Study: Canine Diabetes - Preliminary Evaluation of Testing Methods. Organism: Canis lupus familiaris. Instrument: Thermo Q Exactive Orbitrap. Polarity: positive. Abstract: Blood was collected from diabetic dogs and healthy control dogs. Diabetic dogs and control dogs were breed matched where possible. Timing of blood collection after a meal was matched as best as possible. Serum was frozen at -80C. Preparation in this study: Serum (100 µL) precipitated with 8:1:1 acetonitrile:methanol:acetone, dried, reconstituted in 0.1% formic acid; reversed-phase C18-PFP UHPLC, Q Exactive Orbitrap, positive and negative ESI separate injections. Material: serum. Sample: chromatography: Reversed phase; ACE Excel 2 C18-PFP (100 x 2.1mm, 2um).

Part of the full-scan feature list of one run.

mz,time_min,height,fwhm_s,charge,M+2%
110.9887,13.15,1.9e5,4,-,-
119.0134,13.16,1.7e5,113,-,-
89.0081,13.17,6.3e5,3,-,-
74.0600,13.17,3.7e5,59,-,-
70.9909,13.18,1.7e5,3,-,-
111.5187,13.18,5.7e5,75,-,-
89.0081,13.19,6.1e5,1,-,-
297.2415,13.19,2.0e5,2,-,-
199.1687,13.21,3.9e5,3,1,-
269.2081,13.21,1.9e5,5,-,-
89.0081,13.21,6.0e5,2,-,-
91.0082,13.23,3.0e5,1,-,-
70.0124,13.23,2.0e5,15,-,-
110.9891,13.23,2.1e5,5,-,-
396.3308,13.24,2.1e5,3,1,-
91.0274,13.24,2.4e5,32,-,-
111.0509,13.26,2.1e5,15,-,-
193.5035,13.26,2.2e5,70,-,-
167.9981,13.26,2.0e5,122,-,-
255.2309,13.27,3.0e5,2,1,-
92.5031,13.27,2.5e5,8,-,-
91.0083,13.27,2.6e5,3,-,-
89.0081,13.28,6.1e5,3,-,-
352.3077,13.29,2.1e5,3,1,-
302.3044,13.29,7.1e5,3,1,-
89.0081,13.31,6.2e5,1,-,-
156.9902,13.32,3.8e5,287,-,-
111.0506,13.32,2.1e5,2,-,-
99.0137,13.32,1.8e5,3,-,-
313.2340,13.33,2.3e5,5,1,-
570.3539,13.33,1.9e5,2,1,-
308.2785,13.34,2.4e5,4,1,-
291.2519,13.34,1.8e5,4,1,-
267.1710,13.35,2.4e5,2,1,-
89.0081,13.36,6.2e5,4,-,-
111.0509,13.36,2.2e5,4,-,-
497.3420,13.36,3.4e5,3,1,-
92.5031,13.37,2.3e5,3,-,-
91.0083,13.37,2.8e5,5,-,-
370.2939,13.37,1.9e5,3,1,-
496.3385,13.37,1.2e6,3,-,-
258.2783,13.37,1.9e5,3,-,-
99.0137,13.37,1.7e5,3,-,-
109.0225,13.38,9.8e5,169,-,-
167.0699,13.39,9.6e5,3,1,-
125.5294,13.39,1.7e5,106,-,-
89.0081,13.41,6.1e5,3,-,-
195.9929,13.42,6.4e5,149,-,-
116.5240,13.43,3.5e5,95,-,-
91.0084,13.43,3.0e5,4,-,-
396.3308,13.43,2.0e5,3,1,-
92.5031,13.44,2.5e5,7,-,-
89.0081,13.44,5.8e5,2,-,-
454.2914,13.44,2.6e5,2,1,-
91.0082,13.45,2.5e5,1,-,-
546.3540,13.46,4.5e5,3,1,10
99.0138,13.46,1.9e5,6,-,-
111.0507,13.47,2.2e5,4,-,-
214.2523,13.49,9.4e5,3,1,-
89.0081,13.49,6.1e5,2,-,-
352.3057,13.50,8.4e5,2,1,3
91.0082,13.50,2.9e5,1,-,-
357.2599,13.50,5.3e5,2,1,-
335.2779,13.50,4.2e5,2,-,-
89.0081,13.50,6.5e5,2,-,-
111.0530,13.51,1.7e5,3,-,-
89.5066,13.53,1.4e6,1,-,-
279.1583,13.53,6.6e5,2,1,-
149.0230,13.53,3.9e5,2,1,-
167.0334,13.53,3.3e5,2,-,-
99.0137,13.53,1.9e5,6,-,-
313.2339,13.54,8.8e5,2,-,-
297.1457,13.54,7.6e5,3,2,-
288.1593,13.54,5.7e5,3,2,-
317.6588,13.54,5.5e5,3,2,-
318.6567,13.54,2.5e5,3,1,-
308.2785,13.55,1.1e6,2,1,3
518.3204,13.55,9.5e5,2,1,6
296.1457,13.55,4.5e5,3,2,-
267.6457,13.55,2.8e5,3,2,-
295.6472,13.55,1.9e5,3,-,-
291.2520,13.55,7.2e5,2,1,-
104.1068,13.55,2.9e5,4,-,-
298.1433,13.56,2.7e5,3,2,-
337.1035,13.56,2.3e5,2,1,-
110.9906,13.57,2.3e5,3,-,-
89.5065,13.57,1.4e6,2,-,-
522.3542,13.57,7.0e5,4,1,9
92.5031,13.57,2.3e5,4,-,-
199.1687,13.58,6.4e5,3,1,-
444.3074,13.58,5.0e5,3,1,-
457.3023,13.59,1.9e5,2,1,-
279.2310,13.60,3.0e5,3,1,-
89.0081,13.61,6.3e5,7,-,-
99.0137,13.62,1.7e5,6,-,-
89.5066,13.62,1.4e6,2,-,-
98.0135,13.62,1.2e6,227,-,-
247.2260,13.63,3.3e5,3,-,-
480.3074,13.63,4.4e5,3,-,-
269.2080,13.63,3.8e5,3,1,-
89.0081,13.65,5.7e5,1,-,-
223.9877,13.65,4.4e5,219,-,-
170.0961,13.68,2.5e5,2,-,-
281.2467,13.69,9.3e5,2,1,-
299.2572,13.69,6.3e5,2,1,-
92.5031,13.69,2.5e5,11,-,-
89.0081,13.70,6.6e5,4,-,-
89.5066,13.70,1.4e6,1,-,-
89.5066,13.72,1.4e6,2,-,-
91.0084,13.72,3.0e5,9,-,-
89.0081,13.73,5.9e5,1,-,-
288.6403,13.73,3.0e5,3,2,-
280.6540,13.73,4.5e5,3,2,-
310.1534,13.73,3.0e5,4,2,-
290.6378,13.73,2.5e5,4,2,-
104.1067,13.73,1.7e5,5,-,-
544.3359,13.74,4.0e5,3,1,-
289.6402,13.74,6.2e5,4,2,-
89.0081,13.75,6.4e5,1,-,-
91.0083,13.75,3.0e5,2,-,-
91.0083,13.77,2.9e5,2,-,-
89.0081,13.78,6.5e5,4,-,-
279.1008,13.78,4.5e5,2,1,-
251.0694,13.78,1.8e5,2,1,-
94.0450,13.80,4.9e5,24,-,-
91.0083,13.81,2.9e5,2,-,-
92.5031,13.81,2.3e5,2,-,-
111.0534,13.81,1.8e5,2,-,-
204.1378,13.83,6.1e5,2,1,-
91.0083,13.84,2.9e5,2,-,-
89.0081,13.85,6.3e5,2,-,-
89.5066,13.85,1.4e6,5,-,-
92.5031,13.86,2.8e5,4,-,-
181.9878,13.87,3.9e5,258,-,-
89.5066,13.87,1.3e6,2,-,-
89.0081,13.88,6.1e5,1,-,-
445.2550,13.88,3.2e5,3,1,-
405.2621,13.88,1.7e5,2,1,-
89.0081,13.89,6.3e5,1,-,-
92.5031,13.89,2.7e5,8,-,-
389.1105,13.89,3.4e5,2,1,27
411.0925,13.90,3.7e5,3,1,23
81.5204,13.90,1.4e6,3,-,-
209.1530,13.90,5.4e5,3,1,-
91.0083,13.90,3.2e5,4,-,-
89.5066,13.91,1.3e6,1,-,-
303.2309,13.92,9.6e5,2,1,-
84.0637,13.92,4.6e5,7,-,-
89.0081,13.93,6.2e5,3,-,-
89.5066,13.93,1.3e6,3,-,-
91.0083,13.93,3.3e5,3,-,-
70.9910,13.94,1.9e5,7,-,-
99.0137,13.97,1.7e5,28,-,-
84.0637,14.01,4.8e5,5,-,-
92.5031,14.01,2.7e5,2,-,-
70.9910,14.01,1.7e5,2,-,-
89.5066,14.02,1.4e6,4,-,-
130.5215,14.02,8.3e5,135,-,-
89.0081,14.02,6.6e5,2,-,-
91.0083,14.02,3.3e5,4,-,-
701.5572,14.02,1.9e5,53,-,-
81.5204,14.03,1.2e6,2,-,-
89.0081,14.03,6.4e5,2,-,-
108.0227,14.03,1.8e5,83,-,-
70.9909,14.03,1.8e5,2,-,-
92.5031,14.04,2.9e5,6,-,-
110.9889,14.05,2.6e5,5,-,-
81.5203,14.06,1.2e6,1,-,-
100.0138,14.07,1.7e5,87,-,-
89.0081,14.08,6.9e5,2,-,-
510.3541,14.08,2.7e5,4,1,-
91.0083,14.08,3.3e5,4,-,-
70.9910,14.10,1.8e5,5,-,-
366.3204,14.12,4.4e5,3,1,-
371.2756,14.12,2.2e5,2,1,-
349.2934,14.12,1.8e5,3,1,-
249.1841,14.12,4.9e5,2,1,-
89.0081,14.15,6.7e5,6,-,-
363.2186,14.15,3.2e5,3,1,-
92.5031,14.15,3.1e5,3,-,-
91.0083,14.16,3.4e5,3,-,-
92.5031,14.17,2.8e5,3,-,-
203.1060,14.18,3.7e5,2,1,-
91.0082,14.18,3.1e5,1,-,-
277.1790,14.18,1.1e6,2,1,-
322.2941,14.18,4.8e5,3,1,-
322.2366,14.18,2.9e5,3,1,-
305.2675,14.18,2.8e5,3,1,-
161.0955,14.18,1.7e5,2,-,-
327.2495,14.19,3.7e5,3,-,-
89.5065,14.19,1.2e6,2,-,-
84.0637,14.19,5.3e5,3,-,-
89.5066,14.20,1.2e6,2,-,-
213.1842,14.20,2.0e5,4,1,-
91.0082,14.21,3.4e5,2,-,-
228.2679,14.21,2.2e5,4,1,-
740.5202,14.21,2.3e5,42,1,-
81.5204,14.22,1.0e6,1,-,-
89.0081,14.22,6.2e5,1,-,-
70.9910,14.23,2.0e5,4,-,-
81.5204,14.23,9.7e5,1,-,-
84.0637,14.25,4.9e5,3,-,-
89.5066,14.25,1.1e6,1,-,-
81.5203,14.25,8.8e5,1,-,-
283.2622,14.25,2.0e5,3,1,-
89.5065,14.26,1.1e6,1,-,-
81.5204,14.26,9.4e5,5,-,-
89.0080,14.28,5.8e5,2,-,-
233.1892,14.28,9.8e5,2,1,-
218.1533,14.28,9.6e5,2,1,-
261.2416,14.28,2.5e5,2,1,-
283.2236,14.28,2.0e5,2,-,-
251.1997,14.28,4.0e5,2,1,-
89.5066,14.29,1.3e6,2,-,-
219.1736,14.29,5.7e5,2,1,-
92.5031,14.29,2.8e5,4,-,-
84.0637,14.30,5.1e5,3,-,-
91.0084,14.31,3.4e5,6,-,-
89.0081,14.32,6.1e5,2,-,-
269.2466,14.33,2.5e5,3,1,-
283.2622,14.33,2.5e5,3,1,-
703.5730,14.34,4.9e5,122,-,-
81.5204,14.36,8.5e5,2,-,-
89.0080,14.36,6.1e5,2,-,-
70.9910,14.36,2.0e5,9,-,-
91.0083,14.37,3.2e5,4,-,-
92.5031,14.37,2.8e5,4,-,-
343.2845,14.37,4.0e5,89,2,-
89.5066,14.38,1.1e6,4,-,-
89.0081,14.38,6.2e5,3,-,-
89.5065,14.40,1.2e6,1,-,-
352.2894,14.40,2.7e5,82,-,-
328.3198,14.40,2.0e5,2,1,-
91.0083,14.41,3.0e5,2,-,-
81.5204,14.42,8.3e5,3,-,-
84.0637,14.42,5.0e5,7,-,-
414.3201,14.42,2.7e5,3,-,-
89.5065,14.43,1.1e6,1,-,-
91.0082,14.43,3.4e5,1,-,-
92.5031,14.43,2.7e5,2,-,-
419.2762,14.43,1.7e5,3,1,-
89.5065,14.44,1.0e6,1,-,-
311.1614,14.44,2.0e5,4,2,-
283.2623,14.44,4.8e5,2,1,-
89.0081,14.45,5.7e5,3,-,-
84.0637,14.45,5.1e5,2,-,-
91.0083,14.45,3.7e5,3,-,-
398.3252,14.46,1.9e5,4,-,-
81.5204,14.46,7.5e5,3,-,-
92.5031,14.46,2.9e5,2,-,-
482.3231,14.47,8.5e5,3,1,7
89.5065,14.49,1.0e6,1,-,-
89.0081,14.49,6.3e5,2,-,-
370.2941,14.49,3.2e5,3,1,-
92.5031,14.49,2.9e5,4,-,-
375.2494,14.49,2.1e5,3,-,-
81.5204,14.50,7.0e5,1,-,-
84.0637,14.51,5.3e5,1,-,-
704.5763,14.51,2.3e5,103,-,-
310.3093,14.51,1.8e5,2,-,-
328.3198,14.52,1.9e5,2,-,-
89.5066,14.52,1.0e6,1,-,-
277.1790,14.52,7.3e5,2,1,-
89.0081,14.52,5.4e5,3,-,-
111.0379,14.52,4.7e5,2,-,-
262.1430,14.52,3.5e5,2,1,-
84.0637,14.53,5.3e5,2,-,-
91.0084,14.53,3.9e5,6,-,-
70.9910,14.53,1.9e5,12,-,-
89.5066,14.55,1.0e6,2,-,-
89.0081,14.56,6.8e5,1,-,-
92.5031,14.56,2.9e5,6,-,-
81.5204,14.56,6.1e5,19,-,-
89.5065,14.57,1.0e6,4,-,-
89.0080,14.57,6.0e5,1,-,-
283.2623,14.57,4.1e5,2,1,-
403.2464,14.58,1.8e5,9,-,-
163.0749,14.58,6.6e5,6,1,-
84.0637,14.58,5.9e5,2,-,-
365.1346,14.58,4.8e5,7,1,-
343.1528,14.58,4.1e5,2,1,-
360.1793,14.58,2.5e5,3,1,-
84.0637,14.60,6.3e5,2,-,-
526.4298,14.60,2.5e5,5,1,-
111.0380,14.62,5.4e5,6,-,-
84.0637,14.63,6.3e5,4,-,-
332.1760,14.63,3.5e5,4,-,-
110.9892,14.63,2.4e5,3,-,-
320.1665,14.63,1.8e5,4,2,-
311.1609,14.63,1.1e6,4,2,-
331.6745,14.64,1.0e6,4,-,-
546.3517,14.64,9.7e5,4,1,5
89.5066,14.64,8.7e5,3,-,-
312.1589,14.64,4.0e5,5,2,-
310.1614,14.64,4.0e5,4,2,-
104.1068,14.64,3.9e5,3,-,-
302.1749,14.64,2.5e5,4,2,-
111.0536,14.64,2.0e5,2,-,-
332.6723,14.64,4.6e5,4,2,-
309.6626,14.64,2.1e5,4,-,-
424.3621,14.64,2.4e5,2,1,-
89.0081,14.65,5.2e5,6,-,-
91.0083,14.66,2.9e5,2,-,-
482.4040,14.68,4.4e5,6,1,-
89.5065,14.69,9.1e5,1,-,-
84.0636,14.69,6.2e5,1,-,-
110.9894,14.70,2.6e5,6,-,-
91.0083,14.70,3.3e5,5,-,-
297.2397,14.70,1.7e5,3,-,-
229.5822,14.71,5.2e5,2,2,-
313.1423,14.71,4.1e5,2,1,-
209.0689,14.71,3.2e5,2,2,-
275.2572,14.71,1.8e5,2,-,-
205.0853,14.71,1.0e6,2,1,-
89.5065,14.71,8.9e5,2,-,-
90.5258,14.71,5.5e5,2,-,-
84.0637,14.71,6.2e5,1,-,-
380.3359,14.73,4.2e5,2,-,-
89.0080,14.73,5.2e5,4,-,-
70.9910,14.73,1.9e5,6,-,-
556.0610,14.73,2.6e5,2,1,63
385.2912,14.73,2.1e5,3,1,-
228.2315,14.74,2.4e5,4,-,-
84.0637,14.74,6.0e5,2,-,-
92.5031,14.75,3.0e5,10,-,-
443.3330,14.75,3.5e5,6,-,-
439.3811,14.75,2.1e5,7,1,-
438.3777,14.77,7.5e5,7,-,-
256.2990,14.78,3.3e5,9,1,-
766.5313,14.78,3.2e5,36,-,-
89.5065,14.80,8.5e5,1,-,-
341.2650,14.80,4.1e5,2,-,-
336.3095,14.81,6.0e5,2,1,-
445.1188,14.81,5.9e5,3,1,32
485.1113,14.81,3.5e5,2,-,-
319.2830,14.81,2.9e5,2,1,-
463.1294,14.81,6.0e5,2,1,33
480.1560,14.81,5.4e5,2,1,29
223.0624,14.81,2.0e5,2,-,-
190.0708,14.81,1.9e5,3,-,-
91.0083,14.81,3.3e5,4,-,-
89.0080,14.82,5.2e5,2,-,-
286.3095,14.82,3.5e5,4,1,-
92.5031,14.82,2.8e5,4,-,-
394.3515,14.83,1.1e6,6,1,5
419.7470,14.84,3.7e5,68,-,-
89.5065,14.84,8.4e5,2,-,-
399.3068,14.84,6.5e5,5,1,-
377.3249,14.84,3.8e5,6,1,-
89.0080,14.85,5.0e5,2,-,-
91.0082,14.85,3.5e5,2,-,-
90.5258,14.86,4.8e5,9,-,-
424.3406,14.86,3.0e5,3,1,-
70.9909,14.87,1.7e5,1,-,-
89.0081,14.88,5.3e5,3,-,-
110.9891,14.89,2.7e5,11,-,-
111.0535,14.91,2.0e5,3,-,-
89.5065,14.91,8.2e5,5,-,-
275.2570,14.91,2.4e5,2,-,-
71.0850,14.92,2.7e5,1,-,-
420.7466,14.92,1.9e5,34,-,-
355.2805,14.92,4.8e5,7,1,-
74.0600,14.92,3.7e5,79,-,-
350.3253,14.93,8.5e5,8,1,-
574.5749,14.93,2.3e5,3,-,-
242.6778,14.93,3.2e5,2,-,-
92.5031,14.93,2.8e5,3,-,-
304.2980,14.93,2.8e5,3,1,-
241.8842,14.93,2.4e5,1,-,-
110.9911,14.93,2.1e5,1,-,-
120.0253,14.93,1.1e6,7,-,-
333.2983,14.93,3.9e5,7,1,-
71.0852,14.93,3.5e5,2,-,-
84.0574,14.94,2.3e5,3,-,-
84.0636,14.94,1.4e6,7,-,-
830.5673,14.94,6.6e5,57,-,-
91.0083,14.95,3.6e5,6,-,-
70.9909,14.95,1.9e5,6,-,-
111.0385,14.95,8.6e5,8,-,-
121.0230,14.95,3.6e5,7,-,-
84.0574,14.95,2.4e5,2,-,-
299.2559,14.95,2.3e5,3,-,-
110.0230,14.96,3.6e5,8,-,-
91.0082,14.96,2.9e5,1,-,-
110.9886,14.96,3.0e5,5,-,-
277.1695,14.96,2.2e5,2,-,-
141.5282,14.97,2.0e5,1,-,-
89.0080,14.97,5.2e5,4,-,-
91.0081,14.97,3.5e5,2,-,-
90.5258,14.98,4.1e5,36,-,-
89.5065,14.98,7.4e5,2,-,-
81.5203,14.98,3.9e5,4,-,-
108.5176,14.98,2.2e5,18,-,-
70.9909,14.98,1.8e5,1,-,-
438.3775,14.99,2.5e5,6,1,-
89.0080,15.00,5.0e5,2,-,-
91.0083,15.00,3.1e5,3,-,-
92.5030,15.00,2.7e5,3,-,-
420.2489,15.00,1.8e5,25,-,-
81.5204,15.03,3.6e5,2,-,-
